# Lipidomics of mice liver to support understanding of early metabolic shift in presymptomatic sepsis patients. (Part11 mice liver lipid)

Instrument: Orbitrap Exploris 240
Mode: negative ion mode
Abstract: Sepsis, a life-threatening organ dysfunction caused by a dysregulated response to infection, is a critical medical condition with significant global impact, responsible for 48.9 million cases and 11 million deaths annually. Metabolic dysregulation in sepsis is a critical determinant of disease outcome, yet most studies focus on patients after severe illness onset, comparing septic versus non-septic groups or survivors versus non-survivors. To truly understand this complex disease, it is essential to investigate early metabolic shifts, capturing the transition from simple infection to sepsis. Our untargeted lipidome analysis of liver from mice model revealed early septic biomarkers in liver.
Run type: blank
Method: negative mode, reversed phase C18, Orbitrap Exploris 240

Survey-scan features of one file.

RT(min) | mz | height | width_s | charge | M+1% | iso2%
20.14 | 340.899 | 3.4e4 | 21 | - | - | -
20.14 | 340.203 | 3.4e4 | 4 | - | - | -
20.14 | 607.328 | 2.7e4 | 14 | - | - | -
20.16 | 282.941 | 4.0e4 | 24 | - | - | -
20.16 | 620.844 | 3.8e4 | 12 | - | - | -
20.16 | 870.805 | 3.8e4 | 14 | - | - | -
20.16 | 724.800 | 3.6e4 | 5 | - | - | -
20.16 | 637.832 | 3.5e4 | 11 | - | - | -
20.16 | 583.889 | 3.2e4 | 3 | - | - | -
20.16 | 711.776 | 3.0e4 | 6 | - | - | -
20.17 | 370.886 | 3.7e4 | 42 | - | - | -
20.17 | 209.079 | 3.5e4 | 13 | - | - | -
20.17 | 910.773 | 3.5e4 | 6 | - | - | -
20.17 | 803.829 | 3.2e4 | 7 | - | - | -
20.17 | 292.987 | 2.6e4 | 8 | - | - | -
20.18 | 859.776 | 4.7e4 | 8 | - | - | -
20.18 | 801.816 | 3.7e4 | 6 | - | - | -
20.18 | 883.785 | 2.7e4 | 3 | - | - | -
20.19 | 447.143 | 6.3e4 | 5 | - | - | -
20.19 | 842.788 | 6.3e4 | 18 | - | - | -
20.19 | 735.844 | 5.9e4 | 13 | - | - | -
20.19 | 756.821 | 4.7e4 | 20 | - | - | -
20.19 | 207.976 | 4.0e4 | 8 | - | - | -
20.19 | 451.851 | 3.7e4 | 7 | - | - | -
20.19 | 642.836 | 3.4e4 | 16 | - | - | -
20.19 | 538.904 | 3.3e4 | 6 | - | - | -
20.20 | 788.777 | 8.6e4 | 7 | - | - | -
20.20 | 622.877 | 5.2e4 | 30 | - | - | -
20.20 | 512.166 | 4.2e4 | 3 | - | - | -
20.20 | 748.825 | 4.1e4 | 7 | - | - | -
20.20 | 678.804 | 3.6e4 | 5 | - | - | -
20.20 | 633.821 | 3.1e4 | 3 | - | - | -
20.21 | 206.942 | 3.7e4 | 7 | - | - | -
20.21 | 547.957 | 3.3e4 | 7 | - | - | -
20.22 | 696.782 | 6.6e4 | 6 | - | - | -
20.22 | 912.788 | 5.1e4 | 8 | - | - | -
20.22 | 322.904 | 3.6e4 | 23 | - | - | -
20.22 | 355.158 | 3.1e4 | 8 | - | - | -
20.22 | 400.926 | 3.1e4 | 10 | - | - | -
20.23 | 790.774 | 4.4e4 | 16 | - | - | -
20.23 | 295.955 | 3.6e4 | 8 | - | - | -
20.23 | 765.804 | 3.3e4 | 10 | - | - | -
20.23 | 725.815 | 3.1e4 | 6 | - | - | -
20.23 | 247.890 | 2.7e4 | 4 | - | - | -
20.23 | 833.794 | 2.7e4 | 7 | - | - | -
20.24 | 1003.784 | 4.2e4 | 13 | - | - | -
20.24 | 217.866 | 4.2e4 | 16 | - | - | -
20.24 | 205.840 | 3.6e4 | 10 | - | - | -
20.24 | 518.825 | 2.8e4 | 5 | - | - | -
20.25 | 206.994 | 7.9e4 | 69 | - | - | -
20.25 | 898.749 | 5.0e4 | 7 | - | - | -
20.25 | 783.837 | 4.5e4 | 7 | - | - | -
20.26 | 326.904 | 7.2e4 | 5 | - | - | -
20.26 | 384.862 | 6.7e4 | 5 | - | - | -
20.26 | 530.867 | 6.2e4 | 47 | - | - | -
20.26 | 462.879 | 5.4e4 | 43 | - | - | -
20.26 | 586.811 | 5.3e4 | 57 | - | - | -
20.26 | 654.798 | 5.2e4 | 14 | - | - | -
20.26 | 588.828 | 5.0e4 | 6 | - | - | -
20.26 | 511.884 | 4.9e4 | 54 | - | - | -
20.26 | 470.915 | 3.7e4 | 7 | - | - | -
20.26 | 766.783 | 3.6e4 | 10 | - | - | -
20.26 | 832.758 | 3.5e4 | 5 | - | - | -
20.28 | 1002.770 | 4.9e4 | 10 | - | - | -
20.28 | 452.884 | 3.8e4 | 18 | - | - | -
20.28 | 227.894 | 3.2e4 | 5 | - | - | -
20.28 | 203.941 | 2.7e4 | 12 | - | - | -
20.29 | 722.786 | 5.5e4 | 14 | - | - | -
20.29 | 714.806 | 4.0e4 | 7 | - | - | -
20.29 | 303.939 | 3.9e4 | 17 | - | - | -
20.29 | 228.963 | 3.4e4 | 27 | - | - | -
20.29 | 202.073 | 3.3e4 | 5 | - | - | -
20.29 | 710.761 | 3.1e4 | 5 | - | - | -
20.29 | 637.832 | 3.0e4 | 5 | - | - | -
20.30 | 611.833 | 6.6e4 | 90 | - | - | -
20.30 | 436.895 | 5.5e4 | 39 | - | - | -
20.30 | 791.791 | 4.9e4 | 18 | - | - | -
20.30 | 207.837 | 3.4e4 | 16 | - | - | -
20.30 | 567.904 | 3.3e4 | 5 | - | - | -
20.30 | 793.863 | 2.8e4 | 5 | - | - | -
20.30 | 767.797 | 2.8e4 | 3 | - | - | -
20.31 | 764.770 | 5.3e4 | 19 | - | - | -
20.31 | 215.868 | 4.8e4 | 21 | - | - | -
20.31 | 478.944 | 4.5e4 | 47 | - | - | -
20.31 | 391.004 | 3.9e4 | 9 | - | - | -
20.32 | 569.845 | 3.8e4 | 4 | - | - | -
20.32 | 614.920 | 3.5e4 | 11 | - | - | -
20.32 | 386.939 | 3.0e4 | 20 | - | - | -
20.33 | 612.848 | 4.0e4 | 8 | - | - | -
20.33 | 588.866 | 3.2e4 | 6 | - | - | -
20.34 | 561.840 | 6.8e4 | 43 | - | - | -
20.34 | 857.778 | 6.2e4 | 18 | - | - | -
20.34 | 701.808 | 5.0e4 | 7 | - | - | -
20.34 | 910.774 | 4.4e4 | 5 | - | - | -
20.34 | 725.876 | 4.1e4 | 20 | - | - | -
20.34 | 803.831 | 4.1e4 | 9 | - | - | -
20.34 | 295.955 | 4.0e4 | 10 | - | - | -
20.34 | 557.834 | 3.7e4 | 20 | - | - | -
20.34 | 383.865 | 3.4e4 | 9 | - | - | -
20.34 | 574.848 | 3.0e4 | 10 | - | - | -
20.35 | 800.804 | 4.8e4 | 29 | 1 | 66 | -
20.35 | 945.824 | 4.2e4 | 25 | - | - | -
20.35 | 633.821 | 3.2e4 | 7 | - | - | -
20.35 | 651.106 | 3.1e4 | 5 | - | - | -
20.35 | 339.912 | 3.0e4 | 11 | - | - | -
20.35 | 334.941 | 2.9e4 | 7 | - | - | -
20.36 | 996.822 | 5.6e4 | 19 | - | - | -
20.36 | 271.921 | 5.5e4 | 44 | - | - | -
20.36 | 779.824 | 4.1e4 | 6 | - | - | -
20.36 | 828.824 | 3.4e4 | 7 | - | - | -
20.37 | 366.874 | 8.5e4 | 51 | - | - | -
20.37 | 922.816 | 5.0e4 | 14 | - | - | -
20.37 | 778.747 | 4.8e4 | 6 | - | - | -
20.37 | 417.899 | 3.5e4 | 11 | - | - | -
20.37 | 250.965 | 3.3e4 | 15 | - | - | -
20.37 | 334.898 | 2.6e4 | 3 | - | - | -
20.39 | 490.824 | 5.0e4 | 55 | - | - | -
20.39 | 715.847 | 3.6e4 | 16 | - | - | -
20.39 | 478.922 | 2.9e4 | 5 | - | - | -
20.40 | 815.794 | 5.1e4 | 19 | - | - | -
20.40 | 322.893 | 4.4e4 | 28 | - | - | -
20.41 | 584.814 | 6.7e4 | 85 | - | - | -
20.41 | 762.773 | 6.0e4 | 38 | - | - | -
20.41 | 504.135 | 4.5e4 | 9 | - | - | -
20.41 | 792.788 | 4.4e4 | 19 | - | - | -
20.41 | 760.836 | 4.1e4 | 16 | - | - | -
20.41 | 1054.783 | 3.7e4 | 7 | - | - | -
20.41 | 504.884 | 3.7e4 | 7 | - | - | -
20.41 | 370.886 | 3.7e4 | 16 | - | - | -
20.42 | 229.921 | 3.9e4 | 18 | - | - | -
20.42 | 631.824 | 3.6e4 | 5 | - | - | -
20.42 | 903.772 | 3.0e4 | 5 | - | - | -
20.42 | 217.866 | 3.0e4 | 9 | - | - | -
20.43 | 622.877 | 5.4e4 | 10 | - | - | -
20.43 | 775.832 | 5.3e4 | 15 | - | - | -
20.43 | 824.809 | 4.7e4 | 9 | - | - | -
20.43 | 326.903 | 4.5e4 | 10 | - | - | -
20.43 | 870.805 | 4.0e4 | 3 | - | - | -
20.43 | 322.904 | 3.7e4 | 10 | - | - | -
20.43 | 486.903 | 3.7e4 | 11 | - | - | -
20.43 | 245.893 | 2.8e4 | 8 | - | - | -
20.44 | 485.887 | 6.9e4 | 23 | - | - | -
20.44 | 590.902 | 5.8e4 | 9 | - | - | -
20.44 | 667.857 | 5.6e4 | 62 | - | - | -
20.44 | 418.915 | 4.9e4 | 9 | - | - | -
20.45 | 512.167 | 4.9e4 | 16 | - | - | -
20.45 | 777.822 | 3.4e4 | 3 | - | - | -
20.46 | 733.830 | 7.2e4 | 30 | - | - | -
20.46 | 925.765 | 5.2e4 | 7 | - | - | -
20.46 | 311.944 | 5.2e4 | 47 | - | - | -
20.46 | 522.914 | 4.9e4 | 20 | - | - | -
20.46 | 679.851 | 4.1e4 | 5 | - | - | -
20.46 | 207.976 | 4.0e4 | 8 | - | - | -
20.46 | 620.845 | 3.8e4 | 14 | - | - | -
20.46 | 383.189 | 3.8e4 | 6 | - | - | -
20.46 | 793.866 | 3.7e4 | 4 | - | - | -
20.46 | 756.820 | 3.2e4 | 5 | - | - | -
20.47 | 711.837 | 5.7e4 | 19 | - | - | -
20.47 | 1012.799 | 4.0e4 | 5 | - | - | -
20.47 | 869.803 | 3.4e4 | 6 | - | - | -
20.47 | 205.840 | 2.8e4 | 10 | - | - | -
20.48 | 384.919 | 3.3e4 | 3 | - | - | -
20.48 | 355.158 | 2.6e4 | 8 | - | - | -
20.49 | 628.795 | 6.9e4 | 69 | - | - | -
20.49 | 724.801 | 3.5e4 | 7 | - | - | -
20.49 | 221.903 | 3.2e4 | 9 | - | - | -
20.49 | 400.925 | 2.8e4 | 10 | - | - | -
20.49 | 300.920 | 2.7e4 | 5 | - | - | -
20.51 | 597.134 | 4.8e4 | 36 | - | - | -
20.51 | 489.214 | 4.3e4 | 9 | - | - | -
20.51 | 910.774 | 4.1e4 | 8 | - | - | -
20.51 | 830.760 | 3.7e4 | 20 | - | - | -
20.51 | 834.772 | 3.7e4 | 5 | - | - | -
20.52 | 732.815 | 6.3e4 | 21 | - | - | -
20.52 | 893.812 | 5.9e4 | 11 | - | - | -
20.52 | 463.896 | 4.2e4 | 18 | - | - | -
20.52 | 205.988 | 3.1e4 | 13 | - | - | -
20.53 | 519.839 | 4.5e4 | 18 | - | - | -
20.53 | 780.746 | 4.3e4 | 5 | - | - | -
20.53 | 612.849 | 4.3e4 | 7 | - | - | -
20.53 | 349.911 | 3.8e4 | 5 | - | - | -
20.53 | 567.905 | 3.4e4 | 4 | - | - | -
20.54 | 529.146 | 5.7e4 | 15 | - | - | -
20.54 | 518.823 | 3.9e4 | 18 | - | - | -
20.54 | 282.941 | 3.5e4 | 35 | - | - | -
20.54 | 605.846 | 3.0e4 | 6 | - | - | -
20.55 | 654.798 | 5.6e4 | 11 | - | - | -
20.55 | 381.958 | 4.7e4 | 35 | - | - | -
20.55 | 339.911 | 3.7e4 | 11 | - | - | -
20.55 | 354.909 | 3.5e4 | 10 | - | - | -
20.55 | 724.835 | 3.3e4 | 8 | - | - | -
20.55 | 407.898 | 3.1e4 | 11 | - | - | -
20.56 | 801.818 | 5.9e4 | 16 | - | - | -
20.56 | 232.932 | 3.8e4 | 14 | - | - | -
20.56 | 475.175 | 3.5e4 | 13 | - | - | -
20.57 | 626.798 | 6.7e4 | 45 | - | - | -
20.57 | 478.390 | 4.5e4 | 10 | - | - | -
20.57 | 791.791 | 4.1e4 | 7 | - | - | -
20.57 | 306.908 | 4.0e4 | 5 | - | - | -
20.57 | 365.912 | 3.4e4 | 5 | - | - | -
